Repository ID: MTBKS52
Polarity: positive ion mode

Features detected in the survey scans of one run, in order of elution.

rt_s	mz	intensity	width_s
1099	156.969	1.1e1	4
1099	230.899	7.2e0	4
1099	139.035	5.1e0	6
1100	263.879	2.4e1	6
1100	102.096	1.3e1	3
1100	253.858	7.1e0	7
1100	163.942	5.1e0	5
1100	111.021	1.4e1	2
1101	143.969	4.6e1	7
1101	293.876	8.1e0	3
1101	264.891	5.1e0	5
1101	131.980	9.1e0	4
1103	185.995	2.1e1	4
1103	201.016	2.0e1	4
1103	160.992	1.2e1	5
1104	137.974	1.3e1	4
1105	107.960	1.1e1	6
1105	159.978	3.5e1	7
1105	111.027	1.0e1	3
1105	338.864	7.1e0	3
1105	163.947	7.1e0	4
1105	102.950	5.4e0	5
1106	276.903	1.5e1	6
1106	139.025	5.7e0	3
1106	143.963	3.8e1	5
1107	217.869	7.3e0	3
1107	244.875	7.8e0	4
1108	262.867	1.1e1	6
1108	272.898	5.1e0	4
1109	163.944	8.1e0	4
1109	201.011	1.9e1	6
1109	131.939	7.1e0	4
1110	128.957	4.1e1	5
1110	408.799	2.0e1	3
1110	241.895	1.4e1	4
1110	275.893	8.9e0	5
1110	246.875	4.3e1	11
1110	193.930	2.0e1	7
1110	304.912	9.2e0	4
1110	220.046	7.1e0	6
1111	138.975	5.1e0	5
1112	159.973	3.1e1	8
1112	155.011	3.7e1	3
1112	185.993	2.4e1	3
1112	201.020	2.3e1	8
1112	217.863	6.1e0	6
1113	135.951	3.0e1	7
1113	154.970	1.2e1	7
1114	139.968	3.6e1	8
1114	195.926	1.1e1	2
1115	142.970	4.4e1	8
1115	143.967	4.1e1	18
1115	111.969	1.4e1	4
1115	156.013	1.3e1	4
1115	338.847	7.1e0	6
1115	100.513	5.1e0	4
1116	144.967	8.5e0	3
1116	236.947	5.1e0	4
1116	186.965	2.6e1	6
1116	105.961	5.9e0	4
1117	117.942	3.0e1	21
1117	201.014	1.9e1	4
1117	155.005	3.7e1	5
1117	116.958	8.1e0	2
1118	258.895	3.4e1	6
1118	146.944	1.8e1	3
1118	408.802	1.7e1	3
1118	112.960	7.8e0	5
1119	244.879	6.1e0	7
1120	145.961	2.9e1	3
1120	159.976	2.4e1	6
1120	453.797	1.2e1	3
1121	135.952	3.5e1	3
1121	263.875	1.9e1	5
1122	246.868	2.3e1	4
1122	102.099	1.7e1	4
1122	185.989	1.5e1	12
1122	115.973	7.1e0	5
1123	163.944	7.1e0	5
1123	128.958	3.4e1	7
1126	117.939	2.7e1	7
1126	186.963	2.3e1	7
1126	112.977	5.1e0	3
1126	258.895	2.7e1	5
1127	100.935	1.0e1	4
1127	142.966	3.5e1	8
1128	155.006	3.2e1	8
1129	102.094	2.0e1	8
1129	144.960	1.4e1	5
1130	142.969	3.4e1	5
1130	112.962	7.3e0	4
1130	101.971	6.5e0	6
1130	130.973	2.8e1	6
1130	159.973	1.7e1	6
1130	146.945	1.5e1	5
1131	117.941	3.2e1	12
1131	107.957	1.6e1	3
1131	143.968	3.1e1	7
1131	100.942	1.2e1	2
1131	201.021	1.0e1	9
1131	153.014	5.1e0	4
1133	408.791	1.3e1	15
1134	145.940	3.5e1	3
1134	111.972	6.1e0	4
1134	119.948	5.1e0	4
1135	163.943	1.0e1	4
1136	142.966	3.0e1	14
1137	118.949	4.4e1	3
1137	201.012	1.4e1	4
1138	135.952	3.2e1	11
1138	145.964	1.6e1	5
1138	141.012	5.2e0	4
1138	128.957	3.4e1	5
1139	159.979	1.8e1	4
1140	107.955	1.1e1	4
1140	145.930	2.7e1	4
1141	128.036	5.1e0	7
1141	111.035	5.1e0	6
1141	116.956	4.1e0	4
1141	160.999	1.6e1	6
1141	102.097	1.4e1	6
1141	115.974	6.3e0	4
1142	130.975	2.3e1	8
1143	139.972	2.9e1	5
1143	100.937	1.1e1	4
1143	281.050	6.1e0	6
1144	158.967	4.5e1	3
1144	117.940	2.8e1	5
1144	128.960	3.0e1	6
1145	135.949	3.3e1	7
1146	143.963	3.2e1	6
1146	160.995	1.6e1	7
1146	114.965	9.1e0	3
1147	142.972	2.5e1	6
1147	163.949	1.5e1	3
1147	136.950	5.7e0	3
1147	155.008	2.4e1	16
1147	100.934	1.2e1	3
1147	128.032	5.1e0	6
1148	149.949	6.1e0	5
1149	135.952	2.9e1	5
1149	115.966	5.1e0	4
1150	158.966	4.2e1	4
1150	135.951	3.6e1	13
1150	163.948	1.4e1	4
1151	297.099	7.1e0	4
1151	220.038	5.1e0	4
1152	155.005	2.1e1	3
1153	139.972	2.0e1	4
1153	160.991	1.7e1	5
1154	142.974	2.5e1	7
1154	145.936	2.9e1	7
1154	155.011	2.2e1	5
1154	102.954	6.1e0	6
1155	128.954	1.8e1	6
1155	116.951	6.1e0	4
1156	117.938	3.1e1	4
1157	185.990	1.2e1	5
1158	139.968	2.1e1	8
1159	146.942	1.3e1	5
1159	163.941	1.2e1	5
1160	130.976	2.1e1	3
1160	149.958	6.1e0	8
1160	297.097	5.1e0	5
1161	112.966	5.1e0	4
1162	143.960	2.6e1	7
1162	107.954	1.0e1	7
1162	408.798	8.8e0	3
1162	145.934	2.8e1	3
1163	100.936	1.1e1	2
1164	101.969	7.1e0	6
1164	128.041	6.0e0	4
1165	107.955	1.0e1	3
1167	201.015	1.3e1	3
1167	146.943	8.3e0	2
